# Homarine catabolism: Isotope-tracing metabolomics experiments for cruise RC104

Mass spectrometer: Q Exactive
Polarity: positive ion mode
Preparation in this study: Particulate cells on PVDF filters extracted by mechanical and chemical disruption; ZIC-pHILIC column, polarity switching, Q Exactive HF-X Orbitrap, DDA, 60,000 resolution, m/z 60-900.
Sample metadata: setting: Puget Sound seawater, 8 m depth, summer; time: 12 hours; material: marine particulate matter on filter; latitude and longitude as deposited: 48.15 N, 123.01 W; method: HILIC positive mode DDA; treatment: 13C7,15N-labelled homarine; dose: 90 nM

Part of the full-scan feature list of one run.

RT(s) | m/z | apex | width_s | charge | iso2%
676 | 259.9866 | 3.7e4 | 12 | - | -
676 | 199.9977 | 3.3e4 | 7 | - | -
676 | 242.0204 | 3.1e4 | 12 | - | -
676 | 242.9867 | 2.0e4 | 7 | - | -
676 | 286.9763 | 1.8e4 | 14 | - | -
676 | 216.9629 | 1.7e4 | 11 | - | -
676 | 256.9872 | 1.6e4 | 7 | - | -
676 | 234.9376 | 1.4e4 | 14 | - | -
676 | 260.9526 | 1.4e4 | 14 | - | -
676 | 81.5211 | 1.2e4 | 9 | - | -
676 | 354.0884 | 1.2e4 | 15 | - | -
676 | 288.9736 | 1.1e4 | 15 | - | -
676 | 112.0620 | 1.1e4 | 22 | - | -
676 | 241.0232 | 9.2e3 | 45 | - | -
677 | 153.0900 | 3.4e4 | 5 | - | -
677 | 117.1137 | 3.0e4 | 6 | - | -
677 | 175.0713 | 2.4e4 | 20 | - | -
677 | 216.9716 | 2.4e4 | 9 | - | -
677 | 168.0253 | 1.7e4 | 62 | - | -
677 | 99.0444 | 1.4e4 | 19 | - | -
677 | 139.9723 | 1.1e4 | 9 | - | -
677 | 208.1695 | 8.0e3 | 11 | - | -
677 | 128.1183 | 7.8e3 | 19 | - | -
677 | 109.1014 | 6.8e3 | 14 | - | -
679 | 180.0731 | 3.0e4 | 22 | - | -
679 | 246.1101 | 2.6e4 | 16 | - | -
679 | 95.0860 | 1.1e4 | 14 | - | -
679 | 104.0372 | 9.4e3 | 56 | - | -
679 | 242.1151 | 9.3e3 | 12 | - | -
679 | 256.1653 | 8.6e3 | 8 | - | -
680 | 206.1022 | 3.6e4 | 26 | - | -
680 | 285.1442 | 2.7e4 | 15 | - | -
680 | 269.1051 | 2.0e4 | 12 | - | -
680 | 204.0865 | 1.3e4 | 15 | - | -
680 | 130.1340 | 1.2e4 | 9 | - | -
680 | 230.0896 | 1.1e4 | 12 | - | -
680 | 182.0728 | 9.9e3 | 15 | - | -
680 | 123.0550 | 7.0e3 | 6 | - | -
682 | 132.0655 | 2.3e4 | 18 | - | -
682 | 225.2072 | 2.1e4 | 23 | - | -
682 | 128.0178 | 1.7e4 | 20 | - | -
682 | 158.9860 | 1.7e4 | 91 | - | -
682 | 252.0678 | 1.5e4 | 15 | - | -
682 | 203.0400 | 1.3e4 | 14 | - | -
682 | 230.0177 | 1.1e4 | 19 | - | -
682 | 164.1056 | 7.3e3 | 7 | - | -
683 | 73.0654 | 2.2e4 | 41 | - | -
683 | 270.0109 | 2.1e4 | 55 | - | -
683 | 179.0539 | 2.0e4 | 62 | - | -
683 | 219.1338 | 1.6e4 | 16 | - | -
683 | 143.0451 | 1.4e4 | 15 | - | -
683 | 133.0738 | 1.4e4 | 15 | - | -
683 | 145.0971 | 1.0e4 | 46 | - | -
683 | 112.0507 | 7.3e3 | 16 | - | -
683 | 164.0278 | 7.2e3 | 47 | - | -
683 | 75.0941 | 7.1e3 | 12 | - | -
683 | 394.0065 | 7.1e3 | 15 | - | -
683 | 246.0218 | 6.9e3 | 7 | - | -
684 | 211.0435 | 3.9e4 | 22 | - | -
684 | 201.0389 | 3.6e4 | 186 | - | -
684 | 165.0508 | 3.5e4 | 18 | - | -
684 | 184.0454 | 2.6e4 | 17 | - | -
684 | 73.0767 | 2.0e4 | 248 | - | -
684 | 123.3941 | 1.6e4 | 16 | - | -
684 | 91.0529 | 1.5e4 | 16 | - | -
684 | 439.9938 | 1.5e4 | 53 | - | -
684 | 143.0189 | 1.2e4 | 14 | - | -
684 | 230.0957 | 1.2e4 | 12 | - | -
684 | 288.0347 | 1.1e4 | 11 | - | -
684 | 558.9172 | 1.1e4 | 44 | - | -
684 | 164.6118 | 1.0e4 | 44 | - | -
684 | 147.0752 | 9.6e3 | 14 | - | -
684 | 193.0433 | 9.3e3 | 14 | - | -
684 | 62.9824 | 7.9e3 | 33 | - | -
684 | 186.9608 | 7.2e3 | 19 | - | -
686 | 303.1184 | 3.4e4 | 19 | - | -
686 | 95.0496 | 2.9e4 | 15 | - | -
686 | 140.0668 | 2.4e4 | 62 | - | -
686 | 166.0734 | 1.7e4 | 77 | - | -
686 | 185.0259 | 1.6e4 | 73 | - | -
686 | 189.0177 | 1.4e4 | 9 | - | -
686 | 226.1588 | 1.3e4 | 104 | - | -
686 | 304.2478 | 1.1e4 | 59 | - | -
686 | 379.0963 | 1.0e4 | 8 | - | -
686 | 137.0559 | 9.9e3 | 95 | - | -
686 | 280.0919 | 9.5e3 | 8 | - | -
686 | 91.5428 | 9.0e3 | 11 | - | -
686 | 498.9144 | 7.8e3 | 12 | - | -
686 | 345.9415 | 7.3e3 | 22 | - | -
686 | 107.0607 | 7.3e3 | 12 | - | -
687 | 321.1057 | 3.0e4 | 14 | - | -
687 | 234.0694 | 1.7e4 | 15 | - | -
687 | 142.0479 | 1.6e4 | 37 | - | -
687 | 184.0732 | 1.1e4 | 11 | - | -
687 | 188.9911 | 1.0e4 | 29 | - | -
687 | 235.1038 | 9.4e3 | 16 | - | -
687 | 222.0572 | 8.0e3 | 54 | - | -
687 | 76.0763 | 7.8e3 | 12 | - | -
687 | 153.0505 | 7.8e3 | 79 | - | -
688 | 194.0774 | 4.3e4 | 18 | 1 | 18
688 | 284.1966 | 2.5e4 | 30 | - | -
688 | 145.1335 | 1.8e4 | 29 | - | -
688 | 438.9975 | 1.5e4 | 56 | - | -
688 | 131.0815 | 1.0e4 | 37 | - | -
688 | 544.9377 | 9.9e3 | 48 | - | -
688 | 230.2476 | 9.8e3 | 16 | - | -
688 | 114.0665 | 7.7e3 | 8 | - | -
688 | 94.0530 | 7.6e3 | 18 | - | -
690 | 290.2687 | 9.1e3 | 7 | - | -
690 | 261.0054 | 8.6e3 | 19 | - | -
690 | 160.0733 | 8.2e3 | 11 | - | -
691 | 156.9905 | 3.8e4 | 167 | - | -
691 | 158.1651 | 1.7e4 | 69 | - | -
691 | 113.0712 | 1.2e4 | 31 | - | -
691 | 106.0379 | 1.2e4 | 72 | - | -
691 | 98.9846 | 9.4e3 | 20 | - | -
691 | 65.0267 | 8.0e3 | 20 | - | -
693 | 204.1229 | 3.4e4 | 22 | - | -
693 | 159.0169 | 2.7e4 | 7 | - | -
693 | 282.1181 | 2.4e4 | 16 | - | -
693 | 502.9143 | 1.1e4 | 50 | - | -
693 | 229.9498 | 1.1e4 | 14 | - | -
693 | 648.8844 | 9.5e3 | 40 | - | -
693 | 280.9986 | 9.2e3 | 51 | - | -
693 | 171.1855 | 8.9e3 | 20 | - | -
693 | 178.1225 | 7.2e3 | 14 | - | -
694 | 94.5441 | 3.0e4 | 109 | - | -
694 | 195.0685 | 2.1e4 | 17 | - | -
694 | 186.1852 | 9.3e3 | 50 | - | -
694 | 217.1069 | 8.8e3 | 45 | - | -
695 | 202.1073 | 2.6e4 | 22 | - | -
695 | 69.0454 | 1.8e4 | 94 | - | -
695 | 320.1090 | 1.5e4 | 83 | - | -
695 | 66.0345 | 1.4e4 | 8 | - | -
695 | 240.1421 | 9.6e3 | 25 | - | -
695 | 123.0551 | 9.4e3 | 7 | - | -
696 | 259.0079 | 2.3e4 | 33 | - | -
696 | 163.5245 | 1.1e4 | 47 | - | -
696 | 83.0380 | 1.1e4 | 45 | - | -
696 | 95.0859 | 7.2e3 | 18 | - | -
696 | 144.0043 | 6.7e3 | 15 | - | -
698 | 102.1281 | 3.6e4 | 426 | - | -
698 | 354.9773 | 1.2e4 | 21 | - | -
698 | 497.9181 | 1.2e4 | 9 | - | -
698 | 168.0502 | 1.1e4 | 201 | - | -
698 | 543.9409 | 1.1e4 | 30 | - | -
698 | 311.9659 | 9.1e3 | 54 | - | -
698 | 329.9638 | 8.8e3 | 7 | - | -
698 | 86.0970 | 6.9e3 | 13 | - | -
699 | 271.0078 | 2.4e4 | 187 | - | -
699 | 215.0891 | 1.8e4 | 25 | - | -
699 | 122.6881 | 1.7e4 | 50 | - | -
699 | 123.3943 | 1.6e4 | 21 | - | -
699 | 254.9987 | 1.4e4 | 56 | - | -
699 | 647.8832 | 1.2e4 | 43 | - | -
699 | 110.0273 | 1.2e4 | 19 | - | -
699 | 396.3944 | 1.1e4 | 129 | - | -
699 | 334.1261 | 1.1e4 | 14 | - | -
699 | 175.1229 | 1.1e4 | 129 | - | -
699 | 470.9380 | 1.1e4 | 8 | - | -
699 | 275.1234 | 1.0e4 | 11 | - | -
699 | 184.1807 | 9.7e3 | 19 | - | -
699 | 524.8965 | 9.6e3 | 16 | - | -
699 | 223.0501 | 9.5e3 | 36 | - | -
699 | 280.0019 | 7.5e3 | 23 | - | -
699 | 139.0502 | 7.4e3 | 11 | - | -
699 | 134.0570 | 6.9e3 | 12 | - | -
700 | 101.0713 | 4.1e4 | 16 | - | -
700 | 275.0710 | 2.8e4 | 14 | - | -
700 | 74.0607 | 2.5e4 | 53 | - | -
700 | 131.0469 | 2.5e4 | 18 | - | -
700 | 159.0170 | 2.1e4 | 14 | - | -
700 | 102.0553 | 2.0e4 | 22 | - | -
700 | 150.0864 | 1.8e4 | 14 | - | -
700 | 80.0501 | 1.6e4 | 68 | - | -
700 | 142.0019 | 1.4e4 | 62 | - | -
700 | 151.0834 | 1.3e4 | 10 | - | -
700 | 123.0654 | 1.2e4 | 69 | - | -
700 | 152.0868 | 1.1e4 | 18 | - | -
700 | 517.8907 | 1.1e4 | 57 | - | -
700 | 275.0906 | 8.4e3 | 15 | - | -
700 | 257.1527 | 7.4e3 | 18 | - | -
702 | 135.0666 | 4.3e4 | 15 | - | -
702 | 123.0073 | 2.6e4 | 173 | - | -
702 | 224.0365 | 1.7e4 | 38 | - | -
702 | 161.0919 | 1.1e4 | 17 | - | -
702 | 243.0164 | 1.0e4 | 58 | - | -
702 | 230.2475 | 8.3e3 | 13 | - | -
702 | 89.0602 | 8.3e3 | 38 | - | -
702 | 149.1171 | 7.0e3 | 30 | - | -
703 | 171.0763 | 4.3e4 | 16 | - | -
703 | 226.0212 | 3.6e4 | 166 | - | -
703 | 210.0722 | 3.4e4 | 16 | - | -
703 | 136.0636 | 3.1e4 | 16 | - | -
703 | 279.0011 | 1.5e4 | 57 | - | -
703 | 453.9737 | 1.3e4 | 56 | - | -
703 | 162.9844 | 1.2e4 | 103 | - | -
703 | 167.0431 | 1.1e4 | 62 | - | -
703 | 390.9394 | 9.0e3 | 25 | - | -
703 | 747.8303 | 7.5e3 | 13 | - | -
703 | 294.9786 | 7.3e3 | 21 | - | -
703 | 161.1283 | 6.7e3 | 18 | - | -
705 | 200.0421 | 3.4e4 | 54 | - | -
705 | 151.0898 | 1.7e4 | 11 | - | -
705 | 88.0583 | 1.2e4 | 22 | - | -
705 | 336.3256 | 8.9e3 | 36 | - | -
705 | 241.9987 | 7.8e3 | 10 | - | -
705 | 107.0607 | 7.7e3 | 16 | - | -
706 | 151.0352 | 2.5e4 | 189 | - | -
706 | 184.0749 | 9.2e3 | 21 | - | -
706 | 197.9719 | 8.3e3 | 17 | - | -
708 | 501.9134 | 2.5e4 | 54 | - | -
708 | 138.0274 | 2.4e4 | 107 | - | -
708 | 198.0107 | 1.8e4 | 10 | - | -
708 | 209.0519 | 1.6e4 | 43 | - | -
708 | 111.0555 | 1.2e4 | 70 | - | -
708 | 123.0149 | 1.1e4 | 67 | - | -
708 | 303.9588 | 7.9e3 | 24 | - | -
708 | 101.0349 | 7.5e3 | 43 | - | -
708 | 165.0303 | 6.9e3 | 29 | - | -
709 | 398.9672 | 1.6e4 | 55 | - | -
709 | 89.0553 | 1.2e4 | 18 | - | -
709 | 159.0076 | 1.1e4 | 51 | - | -
709 | 212.9382 | 6.7e3 | 33 | - | -
709 | 112.0759 | 6.7e3 | 18 | - | -
710 | 396.9698 | 3.9e4 | 57 | - | -
710 | 437.9964 | 3.3e4 | 54 | - | -
710 | 115.0590 | 2.1e4 | 21 | - | -
710 | 237.0007 | 1.2e4 | 43 | - | -
710 | 183.0782 | 8.7e3 | 10 | - | -
712 | 95.0495 | 3.3e4 | 11 | - | -
712 | 491.2231 | 1.7e4 | 17 | - | -
712 | 142.0479 | 1.5e4 | 18 | - | -
712 | 162.0760 | 8.9e3 | 14 | - | -
712 | 236.0738 | 8.5e3 | 58 | - | -
712 | 452.9272 | 6.9e3 | 15 | - | -
713 | 227.0180 | 3.8e4 | 185 | - | -
713 | 319.1130 | 2.8e4 | 20 | - | -
713 | 348.0700 | 2.3e4 | 25 | - | -
713 | 352.9799 | 1.9e4 | 54 | - | -
713 | 496.9169 | 1.8e4 | 40 | 1 | -
713 | 266.1231 | 1.4e4 | 24 | - | -
713 | 308.9901 | 1.2e4 | 45 | - | -
713 | 97.0400 | 1.1e4 | 79 | - | -
714 | 88.0398 | 3.4e4 | 21 | - | -
714 | 253.9646 | 2.2e4 | 34 | - | -
714 | 397.9707 | 2.0e4 | 51 | - | -
714 | 126.0349 | 1.5e4 | 51 | - | -
714 | 167.0613 | 1.4e4 | 120 | - | -
714 | 498.9501 | 1.2e4 | 47 | - | -
714 | 196.0566 | 1.1e4 | 18 | - | -
714 | 669.8654 | 8.1e3 | 17 | - | -
714 | 193.1335 | 7.4e3 | 25 | - | -
716 | 542.9398 | 1.4e4 | 93 | - | -
716 | 175.1076 | 1.1e4 | 13 | - | -
716 | 99.0557 | 9.1e3 | 50 | - | -
717 | 229.9498 | 8.8e3 | 24 | - | -
717 | 525.8929 | 8.7e3 | 14 | - | -
717 | 353.9810 | 7.8e3 | 11 | - | -
717 | 664.1158 | 7.8e3 | 13 | - | -
717 | 304.9929 | 7.1e3 | 10 | - | -
717 | 434.9293 | 7.0e3 | 10 | - | -
719 | 138.0549 | 4.5e4 | 6 | - | -
719 | 159.0171 | 2.4e4 | 16 | - | -
719 | 340.2673 | 1.8e4 | 6 | - | -
719 | 274.2737 | 1.6e4 | 14 | - | -
719 | 222.0240 | 1.1e4 | 48 | - | -
719 | 195.0878 | 8.7e3 | 23 | - | -
719 | 229.1989 | 8.0e3 | 36 | - | -
719 | 226.1800 | 7.6e3 | 18 | - | -
719 | 145.9342 | 7.0e3 | 19 | - | -
719 | 375.1157 | 6.9e3 | 21 | - | -
720 | 137.9802 | 1.4e4 | 37 | - | -
720 | 109.1015 | 7.4e3 | 27 | - | -
722 | 368.9575 | 1.2e4 | 50 | - | -
722 | 269.9737 | 8.8e3 | 25 | - | -
722 | 415.9811 | 8.6e3 | 35 | - | -
723 | 99.0407 | 1.3e4 | 107 | - | -
723 | 418.9516 | 8.5e3 | 53 | - | -
724 | 123.3942 | 1.6e4 | 28 | - | -
724 | 523.8952 | 1.5e4 | 51 | - | -
724 | 81.5211 | 1.3e4 | 82 | - | -
724 | 198.1276 | 9.3e3 | 42 | - | -
724 | 123.0552 | 8.4e3 | 37 | - | -
724 | 224.9872 | 7.9e3 | 37 | - | -
724 | 98.0717 | 7.8e3 | 27 | - | -
724 | 225.9840 | 7.6e3 | 28 | - | -
726 | 141.1385 | 9.6e3 | 124 | - | -
726 | 171.1854 | 9.6e3 | 52 | - | -
726 | 649.8816 | 8.6e3 | 28 | - | -
726 | 65.0267 | 6.9e3 | 71 | - | -
727 | 87.0446 | 3.8e4 | 16 | - | -
727 | 279.0589 | 1.6e4 | 13 | - | -
727 | 190.0709 | 1.5e4 | 21 | - | -
727 | 165.1466 | 8.4e3 | 29 | - | -
727 | 74.0329 | 8.0e3 | 60 | - | -
727 | 166.0861 | 7.4e3 | 10 | - | -
727 | 261.1433 | 7.3e3 | 17 | - | -
729 | 95.0494 | 3.4e4 | 21 | - | -
729 | 132.0549 | 8.0e3 | 14 | - | -
729 | 365.1050 | 8.0e3 | 28 | - | -
730 | 136.0618 | 3.5e4 | 26 | - | -
730 | 117.0661 | 1.5e4 | 39 | - | -
730 | 115.0601 | 1.4e4 | 11 | - | -
730 | 142.0479 | 1.3e4 | 8 | - | -
730 | 125.1074 | 1.2e4 | 121 | - | -
730 | 187.1263 | 8.8e3 | 34 | - | -
730 | 238.0324 | 7.5e3 | 7 | - | -
731 | 216.0730 | 1.7e4 | 20 | - | -
731 | 160.0124 | 1.2e4 | 181 | - | -
731 | 182.0592 | 6.9e3 | 9 | - | -
733 | 135.0603 | 2.3e4 | 15 | - | -
733 | 229.0668 | 1.9e4 | 21 | - | -
733 | 87.0550 | 1.8e4 | 11 | - | -
733 | 274.0683 | 1.1e4 | 15 | - | -
733 | 308.1158 | 1.1e4 | 17 | - | -
733 | 275.0907 | 6.9e3 | 17 | - | -
734 | 227.0337 | 4.4e4 | 20 | - | -
734 | 233.0382 | 3.9e4 | 20 | - | -
734 | 292.0625 | 3.0e4 | 21 | - | -
734 | 357.0262 | 2.3e4 | 22 | - | -
734 | 171.0763 | 2.3e4 | 21 | - | -
734 | 257.0994 | 2.2e4 | 17 | - | -
734 | 188.0668 | 1.1e4 | 20 | - | -
734 | 307.0061 | 1.1e4 | 18 | - | -
734 | 103.0869 | 1.0e4 | 178 | - | -
734 | 273.1264 | 9.2e3 | 18 | - | -
734 | 155.0814 | 8.9e3 | 11 | - | -
736 | 308.0401 | 2.1e4 | 21 | - | -
736 | 258.0966 | 2.0e4 | 20 | - | -
736 | 107.0657 | 2.0e4 | 18 | - | -
736 | 217.0701 | 1.9e4 | 12 | - | -
736 | 164.0806 | 1.4e4 | 8 | - | -
736 | 110.0715 | 1.4e4 | 130 | - | -
736 | 206.0773 | 1.2e4 | 17 | - | -
736 | 350.0531 | 1.0e4 | 13 | - | -
736 | 212.0534 | 1.0e4 | 17 | - | -
736 | 249.0156 | 7.6e3 | 17 | - | -
736 | 234.0722 | 7.0e3 | 10 | - | -
736 | 297.0794 | 6.8e3 | 8 | - | -
737 | 134.0632 | 2.7e4 | 18 | - | -
737 | 317.0827 | 1.5e4 | 17 | - | -
737 | 268.0602 | 1.4e4 | 21 | - | -
737 | 524.9656 | 1.2e4 | 15 | - | -
737 | 238.0521 | 9.6e3 | 15 | - | -
737 | 232.0505 | 8.6e3 | 18 | - | -
737 | 230.2477 | 7.0e3 | 12 | - | -
739 | 180.0617 | 3.5e4 | 21 | - | -
739 | 134.0570 | 2.1e4 | 18 | - | -
739 | 87.0486 | 1.9e4 | 17 | - | -
739 | 336.0524 | 1.6e4 | 20 | - | -
739 | 86.0453 | 1.3e4 | 18 | - | -
739 | 88.0520 | 1.3e4 | 24 | - | -
739 | 133.0536 | 9.7e3 | 17 | - | -
739 | 325.0040 | 9.2e3 | 15 | - | -
739 | 359.0237 | 8.9e3 | 18 | - | -
739 | 212.0597 | 8.9e3 | 18 | - | -
739 | 131.0339 | 8.2e3 | 11 | - | -
739 | 95.0859 | 8.2e3 | 29 | - | -
739 | 240.1422 | 7.2e3 | 18 | - | -
740 | 106.0687 | 2.3e4 | 21 | - | -
740 | 291.0285 | 1.7e4 | 25 | - | -
740 | 254.0803 | 1.7e4 | 19 | - | -
740 | 253.0832 | 1.1e4 | 19 | - | -
740 | 253.0797 | 1.0e4 | 22 | - | -
740 | 178.1225 | 8.6e3 | 130 | - | -
740 | 206.1023 | 7.0e3 | 12 | - | -
740 | 128.0707 | 6.7e3 | 11 | - | -
741 | 123.3941 | 1.3e4 | 17 | - | -
741 | 132.0503 | 9.6e3 | 17 | - | -
741 | 149.1172 | 8.0e3 | 7 | - | -
741 | 232.0042 | 6.9e3 | 17 | - | -
742 | 103.0523 | 1.4e4 | 18 | - | -
742 | 85.0289 | 9.7e3 | 22 | - | -
742 | 243.2066 | 8.7e3 | 18 | - | -
742 | 327.0370 | 8.3e3 | 22 | - | -
742 | 223.0501 | 7.5e3 | 34 | - | -
744 | 522.2026 | 3.7e4 | 32 | - | -
744 | 151.0641 | 3.1e4 | 11 | - | -
744 | 352.2591 | 9.6e3 | 80 | - | -
744 | 341.0385 | 9.0e3 | 17 | - | -
745 | 382.0648 | 1.8e4 | 18 | - | -
745 | 245.1130 | 8.8e3 | 10 | - | -
745 | 127.0866 | 8.1e3 | 137 | - | -
745 | 256.9755 | 8.0e3 | 11 | - | -
745 | 89.0602 | 7.6e3 | 52 | - | -
745 | 98.0604 | 7.1e3 | 14 | - | -
747 | 89.1078 | 2.9e4 | 184 | - | -
747 | 142.0479 | 1.6e4 | 28 | - | -
747 | 159.0171 | 1.0e4 | 51 | - | -
747 | 219.0973 | 8.6e3 | 14 | - | -
747 | 354.9774 | 8.5e3 | 17 | - | -
748 | 144.0655 | 2.1e4 | 18 | - | -
748 | 168.0783 | 1.4e4 | 15 | - | -
748 | 285.1441 | 1.2e4 | 17 | - | -
748 | 257.1527 | 8.8e3 | 50 | - | -
748 | 217.1068 | 8.6e3 | 47 | - | -
748 | 179.1623 | 7.3e3 | 61 | - | -
750 | 95.0496 | 3.4e4 | 17 | - | -
750 | 74.5312 | 1.2e4 | 50 | - | -
